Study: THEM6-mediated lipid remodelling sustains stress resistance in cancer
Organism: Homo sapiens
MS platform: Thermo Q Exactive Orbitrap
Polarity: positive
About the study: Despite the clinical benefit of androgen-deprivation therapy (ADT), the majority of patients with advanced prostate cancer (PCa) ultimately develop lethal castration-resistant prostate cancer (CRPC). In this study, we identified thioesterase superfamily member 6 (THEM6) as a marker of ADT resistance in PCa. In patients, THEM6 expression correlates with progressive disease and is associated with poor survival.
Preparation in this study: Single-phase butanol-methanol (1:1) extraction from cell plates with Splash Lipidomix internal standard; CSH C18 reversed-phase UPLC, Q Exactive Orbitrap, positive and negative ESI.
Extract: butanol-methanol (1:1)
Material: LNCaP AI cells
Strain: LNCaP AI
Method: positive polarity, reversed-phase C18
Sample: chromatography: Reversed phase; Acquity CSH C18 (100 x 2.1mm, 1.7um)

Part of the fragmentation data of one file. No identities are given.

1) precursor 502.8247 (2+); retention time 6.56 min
* "88.112","26"
* "91.375","4"
* "164.930","24"
* "266.877","20"
* "284.889","54"
* "306.869","14"
* "368.825","27"
* "386.837","100"
* "404.848","82"
* "491.907","3"

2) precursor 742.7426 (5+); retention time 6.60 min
* "528.779","40"
* "546.789","100"
* "644.773","23"
* "1099.757","8"
* "2036.732","8"
* "2133.631","9"
* "2176.770","8"
* "2412.391","9"
* "3399.831","9"
* "3483.325","10"

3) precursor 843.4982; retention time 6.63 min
* "86.096","20"
* "208.825","18"
* "240.764","22"
* "492.072","21"
* "537.370","20"
* "540.472","86"
* "664.463","100"
* "723.532","96"

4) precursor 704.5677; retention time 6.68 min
* "86.096","2"
* "184.073","100"
* "185.077","5"
* "186.078","4"

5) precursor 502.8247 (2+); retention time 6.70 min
* "88.112","23"
* "164.930","34"
* "266.878","27"
* "284.888","64"
* "306.871","12"
* "364.858","4"
* "368.826","26"
* "382.861","4"
* "386.837","100"
* "404.848","83"

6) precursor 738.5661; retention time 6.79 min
* "184.073","100"
* "738.556","3"

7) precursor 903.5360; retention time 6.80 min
* "79.911","6"
* "213.928","6"
* "375.879","7"
* "541.242","6"
* "548.841","6"
* "577.519","100"
* "765.796","7"

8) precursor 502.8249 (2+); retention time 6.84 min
* "88.112","29"
* "91.367","11"
* "164.930","22"
* "198.961","4"
* "266.879","21"
* "284.888","55"
* "306.870","8"
* "368.826","22"
* "386.836","100"
* "404.848","75"

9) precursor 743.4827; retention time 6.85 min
* "184.073","17"
* "195.003","100"
* "433.153","4"
* "488.590","4"
* "549.484","7"

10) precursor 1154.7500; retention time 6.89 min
* "235.153","31"
* "457.415","29"
* "500.695","28"
* "635.278","37"
* "687.326","31"
* "745.281","51"
* "747.407","100"
* "768.787","37"
* "823.314","31"
* "1053.605","39"

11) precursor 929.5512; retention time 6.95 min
* "81.070","10"
* "95.961","7"
* "179.801","7"
* "339.289","14"
* "414.810","9"
* "474.407","8"
* "603.535","100"

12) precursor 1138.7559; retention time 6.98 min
* "323.804","9"
* "502.860","9"
* "563.226","95"
* "619.292","67"
* "675.357","100"
* "729.293","27"
* "731.415","76"
* "787.474","36"
* "1075.337","12"
* "1110.552","10"

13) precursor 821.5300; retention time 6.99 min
* "120.966","35"
* "124.072","22"
* "235.282","22"
* "349.120","23"
* "459.252","36"
* "483.249","100"

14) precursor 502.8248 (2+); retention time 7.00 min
* "88.112","29"
* "164.930","28"
* "266.878","23"
* "284.888","52"
* "306.870","6"
* "368.825","22"
* "386.837","100"
* "404.847","62"
* "511.821","3"
* "722.229","3"

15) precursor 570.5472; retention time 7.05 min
* "71.086","9"
* "89.060","9"
* "95.086","9"
* "110.037","8"
* "111.118","9"
* "119.861","8"
* "157.169","9"
* "168.094","8"
* "272.297","15"
* "570.547","100"

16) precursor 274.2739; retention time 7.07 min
* "261.094","1"
* "274.274","100"

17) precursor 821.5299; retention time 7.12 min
* "120.966","45"
* "195.002","8"
* "307.355","8"
* "339.288","51"
* "342.402","8"
* "363.290","31"
* "385.271","39"
* "459.249","89"
* "483.246","100"
* "548.489","8"

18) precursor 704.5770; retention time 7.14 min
* "184.073","100"

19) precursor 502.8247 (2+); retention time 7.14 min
* "88.112","21"
* "91.375","12"
* "164.930","20"
* "266.878","22"
* "284.889","55"
* "306.871","7"
* "368.827","21"
* "386.837","100"
* "404.848","71"
* "825.777","4"

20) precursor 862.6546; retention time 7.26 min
* "88.112","100"
* "136.140","4"
* "225.945","4"
* "268.081","3"
* "329.359","4"

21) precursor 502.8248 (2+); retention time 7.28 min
* "88.112","38"
* "164.930","26"
* "266.878","16"
* "284.889","63"
* "306.870","15"
* "368.826","21"
* "386.838","100"
* "404.848","82"
* "414.847","4"
* "965.143","4"

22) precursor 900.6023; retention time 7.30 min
* "212.990","6"
* "285.728","7"
* "758.470","8"
* "900.602","100"

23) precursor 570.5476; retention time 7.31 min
* "57.070","7"
* "67.055","5"
* "71.086","8"
* "81.070","7"
* "89.060","7"
* "95.086","8"
* "272.297","7"
* "367.277","5"
* "405.387","5"
* "570.546","100"

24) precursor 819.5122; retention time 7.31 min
* "83.356","4"
* "98.744","5"
* "125.641","5"
* "220.587","5"
* "339.290","8"
* "379.544","5"
* "452.346","5"
* "819.511","100"

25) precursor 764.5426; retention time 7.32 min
* "66.004","2"
* "71.947","3"
* "104.926","3"
* "159.994","3"
* "182.231","3"
* "184.073","12"
* "195.003","100"
* "570.546","14"
* "592.524","11"
* "764.540","16"

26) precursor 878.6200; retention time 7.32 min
* "102.128","17"
* "228.778","12"
* "264.268","100"
* "518.492","29"

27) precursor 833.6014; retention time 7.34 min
* "59.061","100"
* "70.980","8"
* "77.022","7"
* "143.108","9"
* "184.074","51"
* "317.953","10"

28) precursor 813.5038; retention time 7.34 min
* "57.898","16"
* "64.954","14"
* "86.000","16"
* "136.940","21"
* "154.924","17"
* "215.248","22"
* "475.220","100"
* "542.826","23"
* "628.537","34"

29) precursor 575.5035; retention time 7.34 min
* "57.070","24"
* "97.102","23"
* "141.974","22"
* "262.074","25"
* "298.735","24"
* "575.504","100"

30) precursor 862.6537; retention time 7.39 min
* "88.112","100"
* "238.875","3"
* "313.273","12"
* "349.654","4"
* "550.827","4"
* "601.510","4"
* "602.521","15"
